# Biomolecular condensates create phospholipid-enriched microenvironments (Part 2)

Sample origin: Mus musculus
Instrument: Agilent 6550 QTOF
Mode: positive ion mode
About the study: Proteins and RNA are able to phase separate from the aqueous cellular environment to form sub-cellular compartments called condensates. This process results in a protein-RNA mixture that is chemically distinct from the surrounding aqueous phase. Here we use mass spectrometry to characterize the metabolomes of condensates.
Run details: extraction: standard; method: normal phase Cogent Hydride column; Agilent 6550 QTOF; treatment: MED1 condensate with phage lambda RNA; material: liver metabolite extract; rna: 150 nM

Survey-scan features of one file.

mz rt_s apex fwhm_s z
141.1 71 1.5e4 45 -
100.1 71 1.4e4 40 -
133.1 71 1.4e4 38 -
458.4 71 1.3e4 43 -
337.3 71 1.3e4 24 -
169.1 71 1.3e4 42 -
358.3 71 1.0e4 42 -
163.1 71 1.0e4 13 -
193.2 71 9.3e3 39 -
226.2 71 9.2e3 25 -
273.2 72 3.6e4 41 -
272.2 72 3.3e4 42 -
386.3 72 3.3e4 6 1
384.0 72 3.1e4 14 -
95.1 72 3.1e4 42 -
318.2 72 3.0e4 35 -
258.2 72 3.0e4 41 -
367.3 72 2.7e4 14 1
111.0 72 2.5e4 41 -
413.4 72 2.0e4 5 -
439.4 72 1.9e4 41 -
426.4 72 1.7e4 15 -
111.1 72 1.5e4 41 -
230.1 72 1.4e4 42 -
441.4 72 1.4e4 22 -
125.1 72 1.2e4 5 -
390.3 72 1.2e4 39 -
470.4 72 1.0e4 27 -
418.3 72 1.0e4 8 -
451.5 72 9.3e3 9 -
510.5 72 9.3e3 30 -
401.3 72 8.7e3 24 -
207.2 72 7.9e3 12 -
253.2 73 3.6e4 41 -
345.1 73 3.5e4 13 -
273.2 73 2.9e4 41 -
225.2 73 2.9e4 10 -
416.3 73 2.6e4 25 -
199.1 73 2.3e4 41 -
304.2 73 2.2e4 26 -
213.1 73 2.1e4 43 -
367.4 73 2.1e4 6 -
395.4 73 1.9e4 18 1
467.4 73 1.6e4 27 -
320.2 73 1.3e4 38 -
348.2 73 1.3e4 6 -
409.4 73 1.3e4 40 -
323.3 73 1.3e4 4 -
207.1 73 1.3e4 23 -
437.4 73 1.2e4 41 -
495.5 73 1.2e4 37 -
455.4 73 1.1e4 42 -
247.2 73 1.0e4 34 -
303.2 73 1.0e4 35 -
147.1 73 9.8e3 20 -
482.5 73 9.8e3 9 -
157.1 73 9.2e3 5 -
500.3 74 3.3e4 6 1
482.3 74 3.0e4 9 1
538.3 74 1.6e4 5 -
517.3 74 1.4e4 7 -
767.4 75 1.7e4 4 -
739.4 76 3.3e4 5 -
711.3 76 3.3e4 6 1
700.6 76 3.0e4 8 1
672.5 76 2.1e4 8 -
773.6 76 2.1e4 8 1
918.4 76 8.6e3 5 -
741.4 76 8.0e3 6 -
683.3 77 1.8e4 7 -
658.5 77 1.6e4 8 -
219.2 77 1.1e4 8 -
31.5 78 1.7e4 4 -
1337.1 78 1.7e4 4 -
31.5 78 1.6e4 4 -
1337.6 78 1.5e4 4 -
679.4 78 9.5e3 4 -
1201.4 78 7.5e3 5 -
607.4 79 1.2e4 6 -
753.4 79 8.2e3 4 -
725.3 79 7.7e3 4 -
708.5 80 3.4e4 8 1
586.4 80 2.1e4 6 -
1152.4 80 1.6e4 8 1
547.5 80 1.3e4 4 -
428.4 80 1.1e4 15 -
321.3 80 1.1e4 4 -
569.3 80 9.8e3 5 -
913.4 80 7.5e3 4 -
171.1 81 2.8e4 4 -
923.3 81 2.7e4 9 1
427.3 81 2.2e4 6 -
930.4 81 2.1e4 11 1
419.3 81 2.1e4 7 -
518.4 81 1.8e4 5 -
569.4 81 1.6e4 5 -
583.4 81 1.2e4 4 -
363.3 81 1.1e4 4 -
604.5 81 1.1e4 4 -
482.5 81 8.0e3 4 -
281.2 82 3.6e4 5 -
279.2 82 3.1e4 4 -
91.1 82 3.0e4 4 -
381.3 82 2.6e4 5 -
271.2 82 2.6e4 5 -
370.3 82 2.5e4 4 -
314.2 82 2.0e4 3 -
423.4 82 1.3e4 4 -
685.3 82 1.3e4 6 -
472.3 82 1.3e4 4 -
381.4 82 1.2e4 4 -
351.3 82 1.1e4 4 -
442.4 82 1.0e4 4 -
644.5 82 7.7e3 7 -
279.2 83 2.4e4 4 -
713.6 88 3.4e4 8 -
175.1 88 3.3e4 14 -
431.4 88 2.7e4 6 -
274.2 88 2.6e4 10 -
170.1 88 2.5e4 7 -
109.1 88 2.5e4 8 -
364.3 89 3.6e4 4 -
380.3 89 3.3e4 6 -
648.6 89 3.1e4 9 -
267.2 90 3.6e4 8 -
409.3 91 3.2e4 6 -
105.1 91 2.7e4 7 -
269.2 91 2.7e4 5 -
241.2 91 2.5e4 5 -
271.2 91 1.8e4 8 -
237.2 91 1.6e4 12 -
398.3 91 1.5e4 8 -
297.2 92 3.5e4 6 -
298.3 92 3.1e4 3 -
420.3 92 2.6e4 6 -
283.2 92 2.3e4 7 -
325.3 92 2.0e4 4 -
384.3 92 2.0e4 13 -
392.3 92 1.8e4 7 -
223.2 92 1.7e4 8 -
330.2 92 1.7e4 5 -
671.6 92 1.4e4 5 -
344.3 92 1.2e4 9 -
504.3 92 1.1e4 10 -
207.1 92 1.1e4 12 -
283.2 93 2.6e4 4 -
327.2 93 2.2e4 6 -
414.3 93 2.2e4 4 -
213.1 93 2.0e4 14 -
191.2 93 1.9e4 7 -
332.3 93 1.8e4 4 -
342.3 93 1.6e4 10 -
721.6 93 1.6e4 6 -
422.3 93 1.5e4 8 -
123.1 93 1.4e4 12 -
135.1 93 1.4e4 5 -
356.3 93 1.3e4 10 -
346.2 93 1.3e4 6 -
357.3 93 1.1e4 11 -
416.3 93 1.1e4 10 -
680.5 93 9.0e3 11 -
299.3 94 2.8e4 5 -
329.2 94 2.4e4 5 -
195.1 94 2.4e4 7 -
238.2 94 2.3e4 9 -
281.2 94 2.0e4 9 -
295.2 94 1.8e4 11 -
408.4 94 1.8e4 7 -
197.1 94 1.6e4 14 -
251.2 94 1.6e4 4 -
414.3 94 1.6e4 8 -
723.7 94 1.5e4 11 -
292.2 94 1.5e4 10 -
392.3 94 1.5e4 4 -
153.1 94 1.4e4 13 -
260.2 94 1.3e4 4 -
316.2 94 1.1e4 12 -
409.4 94 1.1e4 8 -
423.4 94 1.0e4 9 -
438.3 94 1.0e4 5 -
337.2 94 1.0e4 10 -
249.2 94 9.5e3 7 -
91.1 94 9.5e3 8 -
297.3 95 2.9e4 8 -
278.2 95 2.9e4 9 -
428.4 95 2.8e4 14 1
325.3 95 2.7e4 11 -
239.2 95 2.3e4 8 -
294.2 95 2.3e4 5 -
270.2 95 2.0e4 7 -
328.3 95 2.0e4 7 -
268.2 95 1.9e4 7 -
737.6 95 1.9e4 6 -
253.2 95 1.8e4 12 -
315.3 95 1.8e4 8 -
426.4 95 1.6e4 12 -
131.1 95 1.6e4 13 -
301.2 95 1.5e4 9 -
325.2 95 1.5e4 13 -
400.3 95 1.5e4 12 -
383.3 95 1.5e4 10 -
398.3 95 1.5e4 11 -
235.2 95 1.4e4 9 -
265.1 95 1.4e4 11 -
290.2 95 1.4e4 11 -
155.1 95 1.4e4 14 -
302.2 95 1.3e4 9 -
309.2 95 1.3e4 10 -
111.0 95 1.2e4 10 -
139.1 95 1.2e4 12 -
337.2 95 1.2e4 8 -
397.4 95 1.2e4 11 -
397.3 95 1.2e4 11 -
309.2 95 1.2e4 9 -
267.2 95 1.2e4 11 -
259.1 95 1.2e4 7 -
301.2 95 1.2e4 12 -
151.1 95 1.2e4 10 -
329.2 95 1.2e4 13 -
273.2 95 1.2e4 9 -
165.1 95 1.1e4 12 -
141.1 95 1.1e4 10 -
145.1 95 1.0e4 10 -
403.2 95 1.0e4 7 -
739.7 95 9.6e3 4 -
291.2 95 9.4e3 9 -
171.1 95 9.4e3 10 -
277.2 95 9.3e3 5 -
221.2 95 9.3e3 9 -
165.1 95 9.2e3 11 -
442.4 95 8.4e3 7 -
232.2 95 8.0e3 4 -
380.3 96 3.4e4 6 -
313.3 96 3.0e4 12 -
508.5 96 2.9e4 4 -
109.1 96 2.4e4 9 -
314.3 96 2.4e4 6 -
97.1 96 2.1e4 60 -
381.3 96 1.9e4 12 -
179.1 96 1.6e4 9 -
491.5 96 1.5e4 4 -
246.2 96 1.3e4 12 -
363.3 96 1.2e4 7 -
288.2 96 1.2e4 9 -
318.2 96 1.2e4 9 -
133.1 96 1.1e4 12 -
427.4 96 1.1e4 10 -
323.3 96 9.9e3 11 -
318.2 96 9.8e3 9 -
323.2 96 9.6e3 7 -
347.2 97 2.6e4 7 -
721.5 97 1.6e4 14 -
263.2 97 1.2e4 11 -
185.1 97 1.0e4 9 -
304.2 97 8.3e3 8 -
382.3 98 3.6e4 15 -
346.0 98 3.3e4 12 -
318.1 98 3.3e4 13 -
169.1 98 1.7e4 12 -
276.2 98 1.5e4 7 -
453.4 98 1.2e4 6 -
418.0 98 1.1e4 9 -
264.2 98 1.1e4 6 -
282.2 98 1.1e4 6 -
368.4 98 7.1e3 7 -
240.2 99 3.3e4 6 -
452.4 99 2.9e4 7 1
579.5 99 2.1e4 6 -
419.2 99 1.9e4 5 -
419.1 99 1.8e4 8 -
565.5 99 1.2e4 4 -
115.1 99 9.8e3 10 -
185.2 99 8.5e3 9 -
149.1 99 8.3e3 9 -
922.0 99 8.3e3 7 -
383.4 100 2.5e4 10 1
268.0 100 2.5e4 10 -
425.4 100 2.3e4 8 -
344.3 100 2.2e4 5 -
580.5 100 1.8e4 5 1
197.2 100 1.7e4 10 -
595.5 100 1.6e4 6 -
270.2 100 1.6e4 11 -
904.4 100 1.6e4 14 -
238.2 100 1.4e4 8 -
611.5 100 1.3e4 5 -
112.9 100 1.2e4 6 -
302.2 100 1.2e4 7 -
265.0 100 1.2e4 11 -
179.1 100 1.2e4 5 -
381.4 100 8.9e3 9 -
496.4 101 3.5e4 5 -
524.5 101 3.2e4 3 -
362.1 101 2.8e4 5 -
330.3 101 2.8e4 9 -
281.2 101 2.7e4 13 -
151.0 101 2.6e4 6 -
300.2 101 2.1e4 5 -
314.2 101 1.4e4 13 -
183.1 101 1.4e4 9 -
430.4 101 1.2e4 9 -
179.1 101 1.2e4 12 -
609.5 101 1.0e4 4 -
46.1 101 1.0e4 7 -
101.1 101 8.0e3 8 -
437.4 102 3.0e4 6 -
440.4 102 2.8e4 7 1
230.2 102 2.5e4 11 -
396.3 102 2.1e4 4 -
613.5 102 2.0e4 6 -
454.4 102 1.8e4 4 -
35.1 102 1.6e4 5 -
286.2 102 1.6e4 11 -
202.2 102 1.4e4 6 -
404.3 102 1.2e4 8 -
396.4 104 2.7e4 9 -
177.1 104 1.6e4 5 -
700.6 107 3.2e4 4 -
329.2 107 2.2e4 43 -
159.1 108 3.5e4 15 -
243.2 108 2.8e4 108 -
214.2 108 2.6e4 21 -
315.2 108 2.4e4 39 -
256.2 108 1.6e4 38 -
385.1 109 3.0e4 15 -
187.1 109 2.0e4 7 -
473.3 110 1.7e4 25 -
142.1 111 2.0e4 7 -
644.5 112 2.8e4 8 -
118.1 112 2.5e4 31 -
100.1 112 2.2e4 10 -
931.2 112 1.8e4 7 -
722.5 113 3.3e4 6 -
325.3 113 3.1e4 11 -
318.1 113 1.6e4 21 -
311.3 114 3.6e4 12 -
213.1 114 3.5e4 12 -
145.1 114 3.3e4 79 -
199.1 114 2.1e4 38 -
385.3 115 1.8e4 37 -
314.3 116 3.0e4 14 -
371.3 116 2.9e4 12 -
342.1 116 2.6e4 60 -
211.2 116 2.4e4 42 -
111.0 116 2.0e4 43 -
419.1 117 3.6e4 38 -
246.2 117 3.1e4 44 -
229.1 117 3.0e4 47 -
328.3 117 2.7e4 16 -
357.3 117 2.6e4 31 -
286.2 117 2.5e4 18 -
253.2 117 2.4e4 51 -
304.1 117 2.2e4 8 -
637.3 117 2.0e4 50 -
156.1 117 1.8e4 28 -
398.4 117 1.7e4 24 -
411.4 117 1.6e4 16 -
395.4 117 1.4e4 23 -
199.1 118 2.9e4 45 -
167.1 118 2.6e4 46 -
356.3 118 2.2e4 42 -
397.3 118 1.8e4 36 -
329.3 119 3.3e4 41 -
276.2 119 2.8e4 45 -
223.2 119 2.7e4 102 -
383.4 119 2.5e4 38 -
237.2 119 2.3e4 17 -
239.2 119 2.1e4 44 -
200.1 119 2.1e4 31 -
281.2 119 1.7e4 34 -
265.2 119 1.6e4 25 -
279.2 119 1.4e4 12 -
325.3 120 2.9e4 35 -
372.3 120 2.5e4 7 -
274.2 120 2.2e4 18 -
215.1 120 2.1e4 36 -
353.3 120 2.0e4 32 -
381.3 120 1.9e4 30 -
281.2 120 1.7e4 24 -
139.1 120 1.4e4 15 -
185.2 120 1.3e4 12 -
301.2 121 3.6e4 29 -
371.3 121 3.2e4 32 -
300.3 121 2.8e4 24 -
328.3 121 2.7e4 20 -
358.3 121 2.7e4 81 -
286.2 121 2.6e4 21 -
302.2 121 2.4e4 21 -
287.2 121 2.3e4 45 -
253.2 121 2.3e4 43 -
183.1 121 2.1e4 55 -
197.1 121 2.1e4 39 -
169.1 121 1.9e4 35 -
367.3 121 1.9e4 32 -
270.2 121 1.9e4 25 -
397.4 121 1.8e4 31 -
197.2 121 1.6e4 32 -
304.2 121 1.5e4 20 -
343.3 122 3.4e4 43 -
330.3 122 3.3e4 80 -
